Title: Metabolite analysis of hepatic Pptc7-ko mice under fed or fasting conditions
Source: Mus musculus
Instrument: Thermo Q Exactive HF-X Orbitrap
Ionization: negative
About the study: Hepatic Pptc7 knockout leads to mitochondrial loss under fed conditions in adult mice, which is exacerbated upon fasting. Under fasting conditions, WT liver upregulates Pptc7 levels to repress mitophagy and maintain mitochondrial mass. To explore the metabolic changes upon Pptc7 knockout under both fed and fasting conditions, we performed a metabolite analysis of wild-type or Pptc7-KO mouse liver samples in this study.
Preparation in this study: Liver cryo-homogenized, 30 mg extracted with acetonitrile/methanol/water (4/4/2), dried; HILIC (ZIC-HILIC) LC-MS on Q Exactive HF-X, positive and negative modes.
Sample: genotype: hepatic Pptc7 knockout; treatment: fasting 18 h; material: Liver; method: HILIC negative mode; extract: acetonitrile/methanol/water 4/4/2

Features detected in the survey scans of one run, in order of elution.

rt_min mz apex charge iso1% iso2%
0.90 186.0512 9.9e5 - - -
0.90 178.0536 7.1e5 - - -
0.91 314.0352 1.1e6 - - -
0.92 279.9951 7.9e5 - - -
0.92 188.0015 6.4e5 - - -
0.94 161.9127 5.7e5 - - -
0.95 244.8968 1.9e6 - - -
0.95 125.0346 8.6e5 - - -
0.95 146.8493 7.5e5 - - -
0.95 231.9431 6.9e5 - - -
0.95 147.0790 6.3e5 - - -
0.97 357.1552 4.9e6 1 18 -
0.97 96.9591 2.8e6 - - -
0.97 360.1297 1.2e6 - - -
0.97 236.0043 1.0e6 - - -
0.97 163.0603 9.0e5 - - -
0.97 333.1108 8.7e5 - - -
0.97 119.9459 5.8e5 - - -
0.98 308.0113 1.9e6 - - -
0.99 213.0432 5.6e5 - - -
1.00 360.1960 2.3e6 - - -
1.00 257.1755 1.4e6 1 15 -
1.00 264.1578 1.1e6 - - -
1.00 239.1649 1.0e6 - - -
1.00 333.1849 8.4e5 1 21 -
1.00 400.0045 5.7e5 - - -
1.02 283.1184 1.3e6 1 14 -
1.02 324.1788 1.2e6 - - -
1.02 157.0861 8.0e5 - - -
1.02 305.1715 6.2e5 - - -
1.03 217.0170 1.6e6 - - -
1.03 173.1175 5.5e5 - - -
1.03 177.0396 3.2e6 1 7 -
1.03 455.1379 9.3e5 - - -
1.03 213.1490 9.2e5 - - -
1.03 243.1023 8.8e5 - - -
1.03 114.0186 8.6e5 - - -
1.03 222.0800 7.0e5 - - -
1.04 135.0442 3.8e6 - - -
1.04 228.1600 2.5e6 1 16 -
1.04 137.0347 7.4e5 - - -
1.05 255.1598 1.4e6 1 18 -
1.05 529.2841 8.5e5 - - -
1.05 187.1332 6.7e5 - - -
1.05 209.0661 5.8e5 - - -
1.07 244.0281 8.9e5 - - -
1.08 233.0120 2.3e6 1 10 -
1.08 244.8968 7.0e5 - - -
1.09 510.2527 3.8e6 1 31 -
1.09 115.0390 2.9e6 1 6 -
1.09 131.0704 2.7e6 - - -
1.09 356.1030 1.7e6 1 14 -
1.09 251.0153 1.2e6 - - -
1.09 359.0777 7.6e5 - - -
1.09 296.0820 7.5e5 - - -
1.10 189.0332 5.5e5 - - -
1.11 243.0441 1.5e6 - - -
1.11 494.2580 1.5e6 1 32 -
1.11 164.0378 1.3e6 - - -
1.12 773.5334 1.6e6 1 59 27
1.12 80.9641 9.1e5 - - -
1.12 746.5087 8.3e5 - - -
1.13 747.5181 4.2e6 1 54 15
1.13 359.1861 1.1e6 1 24 -
1.14 94.9796 2.9e6 - - -
1.14 304.0783 2.7e6 1 11 -
1.14 268.0308 1.0e6 - - -
1.14 171.0113 8.6e5 - - -
1.15 241.0825 3.4e6 1 15 -
1.15 205.0347 2.8e6 - - -
1.15 99.0077 1.4e6 - - -
1.15 745.5028 1.4e6 - - -
1.15 301.1038 1.1e6 - - -
1.15 191.0488 6.0e5 - - -
1.15 166.0501 5.8e5 - - -
1.16 85.0033 2.0e6 - - -
1.16 186.1128 8.4e5 - - -
1.17 370.8683 2.6e6 1 27 -
1.17 116.0243 1.7e6 - - -
1.17 208.9339 1.5e6 - - -
1.17 336.9093 1.1e6 1 25 -
1.17 196.0278 1.0e6 - - -
1.17 277.0593 7.4e5 - - -
1.17 193.0223 7.0e5 - - -
1.17 284.0553 6.3e5 - - -
1.18 619.2886 4.5e6 1 35 9
1.18 248.0785 2.7e6 1 11 -
1.18 414.8868 1.3e6 1 23 -
1.18 345.2067 1.2e6 1 22 -
1.18 396.9304 9.8e5 - - -
1.18 311.0742 8.9e5 - - -
1.18 456.8431 5.5e5 - - -
1.19 254.9607 2.6e6 - - -
1.19 115.0026 2.0e6 - - -
1.19 308.0997 1.9e6 1 11 -
1.21 167.9308 2.2e6 - - -
1.21 169.9279 7.5e5 - - -
1.23 158.9381 1.4e6 - - -
1.23 375.8936 6.7e5 - - -
1.24 129.0183 3.6e6 - - -
1.24 235.9531 3.3e6 - - -
1.25 115.0026 2.2e6 - - -
1.28 500.2863 9.2e5 - - -
1.28 85.0284 7.2e5 - - -
1.32 131.0703 4.9e6 - - -
1.32 195.9348 1.5e6 - - -
1.32 95.9334 1.1e6 - - -
1.33 99.0077 1.7e6 - - -
1.33 206.0122 1.1e6 - - -
1.33 91.0291 9.5e5 - - -
1.33 242.0488 7.9e5 - - -
1.33 102.0186 7.1e5 - - -
1.33 111.9563 6.6e5 - - -
1.34 112.9705 5.9e5 - - -
1.36 133.9907 6.5e5 - - -
1.41 99.0076 1.6e6 - - -
1.41 136.9902 1.4e6 - - -
1.41 123.9010 1.1e6 - - -
1.41 296.9796 7.6e5 - - -
1.42 79.9562 9.9e5 - - -
1.43 140.9676 1.0e6 - - -
1.43 91.0290 8.7e5 - - -
1.43 294.0052 7.2e5 - - -
1.44 211.8010 6.3e5 - - -
1.44 516.8095 5.6e5 - - -
1.46 313.9306 1.1e6 - - -
1.47 175.0174 8.1e5 - - -
1.48 91.0290 7.9e5 - - -
1.49 115.0390 3.3e6 - - -
1.49 135.9700 2.7e6 - - -
1.53 101.0233 1.9e6 - - -
1.53 447.1340 1.3e6 1 28 -
1.53 581.2956 1.0e6 - - -
1.53 125.8991 5.9e5 - - -
1.54 501.2885 1.6e6 - - -
1.54 177.0331 1.1e6 - - -
1.54 497.5660 6.7e5 1 29 -
1.54 499.0023 5.8e5 - - -
1.55 150.0220 2.7e6 1 5 -
1.57 279.9951 3.9e6 1 9 8
1.58 134.8936 9.6e5 - - -
1.61 161.9127 2.7e6 - - -
1.61 162.9390 2.4e6 - - -
1.62 290.0627 4.4e6 1 10 -
1.62 583.2667 3.3e6 1 28 -
1.62 599.2627 2.2e6 1 34 -
1.62 231.9430 2.2e6 - - -
1.62 316.9206 1.4e6 - - -
1.62 209.9484 1.1e6 - - -
1.62 401.8982 1.1e6 - - -
1.62 597.2466 1.1e6 1 31 -
1.62 243.8989 9.6e5 - - -
1.62 124.9829 9.5e5 - - -
1.62 668.2447 7.1e5 1 31 -
1.62 212.9082 6.7e5 - - -
1.62 198.9035 6.2e5 - - -
1.62 417.8728 5.7e5 - - -
1.62 684.2422 5.7e5 1 40 -
1.63 159.9644 6.3e5 - - -
1.66 194.0485 1.0e6 - - -
1.66 499.0027 7.9e5 - - -
1.66 147.0791 5.8e5 - - -
1.67 580.2924 3.3e6 - - -
1.67 227.0668 3.2e6 1 11 -
1.67 484.2734 1.1e6 - - -
1.67 286.0413 7.0e5 - - -
1.67 279.1015 6.2e5 - - -
1.67 531.2999 1.3e6 1 30 -
1.67 287.0882 9.8e5 - - -
1.67 257.0598 5.5e5 - - -
1.68 594.2716 1.6e6 1 25 -
1.68 449.1496 1.5e6 - - -
1.68 494.2581 8.6e5 - - -
1.68 313.0861 5.4e5 - - -
1.69 213.0431 1.5e6 - - -
1.69 151.0061 9.8e5 - - -
1.70 227.9966 1.0e6 - - -
1.71 216.9662 6.8e5 - - -
1.74 140.9675 4.9e6 - - -
1.74 135.9699 2.6e6 - - -
1.76 114.9352 3.0e6 - - -
1.76 377.0907 1.5e6 1 21 -
1.76 116.9334 1.2e6 - - -
1.77 407.2798 1.1e6 1 24 -
1.78 503.2658 1.1e6 1 33 -
1.83 241.9405 1.1e6 - - -
1.84 157.9618 2.0e6 - - -
1.84 80.9640 1.5e6 - - -
1.84 79.9562 1.2e6 - - -
1.84 137.0346 5.6e5 - - -
1.85 72.9919 4.4e6 - - -
1.85 100.0029 1.2e6 - - -
1.88 91.0290 9.6e5 - - -
1.89 596.2874 5.1e6 1 35 -
1.89 118.0579 2.1e6 - - -
1.89 457.2802 9.6e5 1 28 -
1.89 554.3148 9.5e5 1 36 -
1.89 455.2649 8.8e5 - - -
1.89 485.3261 6.1e5 - - -
1.90 515.0296 1.4e6 1 29 -
1.90 111.0076 1.1e6 - - -
1.90 528.2632 6.9e5 1 32 -
1.92 132.0736 8.5e5 - - -
1.92 154.8756 6.7e5 - - -
1.92 165.0548 6.6e5 - - -
1.93 180.0327 2.2e6 - - -
1.94 99.0076 3.0e6 - - -
1.94 145.0496 1.5e6 - - -
1.94 159.1016 1.2e6 - - -
1.94 143.0703 8.1e5 - - -
1.95 517.2837 3.1e6 1 20 -
1.95 102.0266 7.9e5 - - -
1.95 514.0630 5.6e5 - - -
1.96 351.2176 4.3e6 1 22 -
1.96 124.0063 7.8e5 - - -
1.98 151.0602 2.3e6 - - -
1.98 500.2673 7.7e5 - - -
1.99 135.9699 2.7e6 - - -
1.99 513.5278 2.0e6 1 31 -
1.99 137.9855 1.7e6 - - -
1.99 515.0541 6.7e5 1 32 -
2.00 129.0546 2.5e6 - - -
2.00 244.1371 1.6e6 1 16 -
2.00 209.0448 6.3e5 - - -
2.01 118.0579 2.9e6 - - -
2.01 155.0452 8.0e5 - - -
2.03 122.9746 2.7e6 - - -
2.03 137.9856 1.9e6 - - -
2.03 93.0083 1.3e6 - - -
2.03 385.2229 7.9e5 - - -
2.05 80.9157 5.9e5 - - -
2.05 197.0420 1.9e6 - - -
2.06 555.2719 1.6e6 1 35 -
2.06 883.5336 7.1e5 - - -
2.06 509.2883 7.0e5 - - -
2.06 254.1758 6.5e5 - - -
2.07 349.2016 2.6e6 1 19 -
2.07 530.2787 1.6e6 - - -
2.07 857.5179 1.3e6 - - -
2.08 99.0077 2.8e6 - - -
2.08 171.1017 6.2e5 - - -
2.10 129.0546 4.1e6 1 7 -
2.11 199.0579 8.8e5 - - -
2.12 291.0206 1.2e6 - - -
2.12 202.0325 9.1e5 - - -
2.12 507.2720 7.1e5 - - -
2.13 94.9795 4.3e6 - - -
2.14 407.2799 1.3e6 - - -
2.15 384.1521 1.4e6 1 15 -
2.15 213.0429 8.6e5 - - -
2.16 405.2643 1.6e6 1 21 -
2.16 256.1913 1.0e6 - - -
2.16 71.0491 7.1e5 - - -
2.16 858.5214 6.0e5 1 80 -
2.17 135.9699 3.4e6 - - -
2.17 84.9501 3.4e6 - - -
2.17 128.0165 2.9e6 - - -
2.17 134.8936 1.2e6 - - -
2.17 194.9051 1.1e6 - - -
2.17 126.9041 5.5e5 - - -
2.19 226.1442 1.2e6 1 17 -
2.19 117.1357 1.1e6 - - -
2.19 233.1521 7.9e5 - - -
2.19 155.1243 5.6e5 - - -
2.20 114.9330 9.3e5 - - -
2.20 130.9562 9.2e5 - - -
2.20 363.2174 7.1e5 - - -
2.20 275.0687 6.7e5 - - -
2.21 117.9276 1.8e6 - - -
2.22 131.0339 3.9e6 - - -
2.22 599.3196 2.7e6 - - -
2.22 379.2122 2.5e6 - - -
2.22 330.1936 1.1e6 - - -
2.22 228.1599 8.7e5 - - -
2.22 723.9798 7.5e5 1 59 -
2.22 227.0223 6.7e5 - - -
2.22 429.1973 5.5e5 - - -
2.22 722.5128 5.4e5 - - -
2.22 361.2016 5.1e6 1 23 -
2.22 158.0813 2.3e6 - - -
2.22 379.2516 1.4e6 - - -
2.22 83.0240 8.5e5 - - -
2.22 157.0860 7.9e5 - - -
2.22 196.9019 6.0e5 - - -
2.23 145.0132 1.4e6 - - -
2.23 157.1224 1.0e6 - - -
2.23 241.0116 5.7e5 - - -
2.24 142.9976 3.9e6 - - -
2.24 112.9868 2.4e6 - - -
2.24 111.0077 2.0e6 - - -
2.24 111.0189 1.9e6 - - -
2.24 274.8797 1.8e6 - - -
2.24 315.1742 1.6e6 1 20 -
2.24 101.0597 1.6e6 - - -
2.24 222.0259 9.9e5 - - -
2.24 139.0060 9.8e5 - - -
2.24 227.2012 8.7e5 - - -
2.24 143.1068 8.2e5 - - -
2.24 208.0721 7.8e5 - - -
2.24 201.1125 7.7e5 - - -
2.24 251.0781 7.6e5 - - -
2.24 253.1441 7.6e5 - - -
2.24 85.0284 6.8e5 - - -
2.24 171.1382 6.3e5 - - -
2.24 377.1965 6.0e5 - - -
2.24 313.1192 5.6e5 - - -
2.25 738.5077 4.8e6 1 46 -
2.25 131.0339 4.7e6 1 5 -
2.25 482.0103 4.2e6 1 21 10
2.25 309.0950 4.1e6 - - -
2.25 714.5078 3.9e6 1 38 14
2.25 790.5386 3.7e6 1 55 18
2.25 206.0816 3.7e6 - - -
2.25 788.5229 3.3e6 1 44 -
2.25 293.9448 3.2e6 - - -
2.25 740.5229 3.0e6 1 44 -
2.25 200.1284 2.8e6 1 11 -
2.25 326.0558 2.3e6 1 12 -
2.25 281.2482 2.3e6 1 17 -
2.25 430.8348 2.3e6 1 31 22
2.25 742.5387 2.2e6 1 39 13
2.25 494.8277 2.0e6 1 42 27
2.25 294.9419 1.9e6 - - -
2.25 352.8574 1.9e6 1 33 20
2.25 512.8379 1.8e6 - - -
2.25 275.9300 1.7e6 - - -
2.25 365.2327 1.5e6 - - -
2.25 199.1696 1.5e6 - - -
2.25 71.0127 1.5e6 - - -
2.25 440.1052 1.3e6 - - -
2.25 452.8167 1.2e6 - - -
2.25 130.0863 1.2e6 - - -
2.25 186.1127 1.2e6 - - -
2.25 470.8276 1.1e6 1 30 -
2.25 313.8975 1.1e6 - - -
2.25 295.8871 1.1e6 - - -
2.25 412.8245 1.0e6 1 24 21
2.25 232.6940 9.5e5 - - -
2.25 170.0814 9.3e5 - - -
2.25 463.9993 9.1e5 - - -
2.25 242.1393 8.9e5 - - -
2.25 522.3292 8.9e5 1 42 -
2.25 281.0886 8.5e5 - - -
2.25 600.3237 8.2e5 - - -
2.25 541.9776 8.2e5 1 37 -
2.25 129.0911 7.8e5 - - -
2.25 145.0860 7.7e5 - - -
2.25 386.0772 7.5e5 - - -
2.25 265.1455 7.2e5 - - -
2.25 723.4783 7.1e5 - - -
2.25 571.2885 6.8e5 - - -
2.25 328.9634 6.7e5 - - -
2.25 214.9134 6.5e5 - - -
2.25 724.4837 6.4e5 - - -
2.25 380.2157 6.3e5 - - -
2.25 74.0236 6.2e5 - - -
2.25 632.7716 6.1e5 - - -
2.25 736.4910 6.0e5 1 54 -
2.25 398.1313 5.8e5 - - -
2.25 448.8456 5.6e5 - - -
2.25 208.0606 5.6e5 - - -
2.26 129.0182 3.5e6 - - -
2.26 533.1860 1.8e6 1 24 -
2.26 572.8049 1.8e6 1 39 31
2.26 436.8570 1.4e6 - - -
2.26 115.0390 1.3e6 - - -
2.26 155.9459 9.8e5 - - -
2.26 125.0234 8.8e5 - - -
2.26 434.8061 7.4e5 - - -
2.26 115.0754 6.0e5 - - -
2.26 508.8125 5.6e5 - - -
2.27 173.0082 3.5e6 - - -
2.29 392.8504 1.6e6 - - -
2.29 374.8394 6.8e5 - - -
2.29 513.8377 5.5e5 - - -
2.32 173.9566 4.6e6 1 16 -
2.32 85.0032 2.2e6 - - -
2.32 332.8836 1.9e6 1 23 -
2.32 474.8531 1.6e6 1 34 18
2.32 315.9266 1.4e6 - - -
2.33 327.1140 4.9e6 - - -
2.33 392.9048 2.2e6 1 25 16
2.33 314.8731 1.8e6 - - -
2.33 414.8867 1.6e6 1 23 19
2.33 336.9093 1.4e6 - - -
2.33 254.9061 1.4e6 - - -
2.33 305.0227 1.1e6 - - -
2.33 516.8096 9.6e5 - - -
2.33 91.0291 8.8e5 - - -
2.33 534.8196 7.9e5 - - -
2.33 594.7876 7.7e5 1 40 34
2.33 554.3149 7.7e5 - - -
2.33 396.8758 7.6e5 - - -
2.33 330.9013 6.5e5 - - -
2.33 336.9634 6.0e5 - - -
2.33 337.2357 5.8e5 - - -
2.34 135.0433 1.6e6 - - -
2.35 174.9538 3.2e6 - - -
2.35 135.9699 2.8e6 - - -
2.35 146.9074 6.7e5 - - -
